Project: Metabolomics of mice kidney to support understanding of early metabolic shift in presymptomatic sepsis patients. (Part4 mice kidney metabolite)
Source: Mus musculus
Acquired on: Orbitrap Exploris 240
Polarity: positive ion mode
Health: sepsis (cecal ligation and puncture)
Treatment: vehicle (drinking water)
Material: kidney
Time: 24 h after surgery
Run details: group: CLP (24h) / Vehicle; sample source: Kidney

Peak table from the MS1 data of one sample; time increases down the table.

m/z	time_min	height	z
743.930	7.37	3.9e5	-
544.317	7.38	1.3e6	-
791.290	7.38	1.2e6	-
703.481	7.38	1.2e6	-
791.415	7.38	1.1e6	-
791.540	7.38	9.8e5	-
776.078	7.38	9.4e5	-
703.370	7.38	9.1e5	-
718.068	7.38	9.1e5	-
768.184	7.38	8.1e5	-
776.191	7.38	7.1e5	-
838.689	7.38	6.0e5	-
812.433	7.38	5.2e5	-
864.079	7.38	5.0e5	-
791.041	7.38	4.8e5	-
691.465	7.38	4.0e5	-
775.743	7.38	3.9e5	-
255.207	7.39	2.6e6	-
792.306	7.39	1.5e6	-
737.498	7.39	1.3e6	-
89.071	7.39	1.2e6	-
713.176	7.39	1.1e6	-
829.559	7.39	9.5e5	-
838.314	7.39	8.7e5	2
713.076	7.39	8.1e5	-
792.639	7.39	7.7e5	-
891.468	7.39	7.5e5	-
891.343	7.39	7.4e5	-
767.958	7.39	6.8e5	3
745.502	7.39	6.7e5	-
891.219	7.39	6.1e5	-
947.924	7.39	4.5e5	-
829.310	7.39	3.6e5	-
792.417	7.40	1.9e6	-
761.843	7.40	1.6e6	-
761.622	7.40	1.6e6	-
183.138	7.40	1.2e6	-
207.159	7.40	1.2e6	-
838.439	7.40	1.1e6	-
737.386	7.40	1.0e6	-
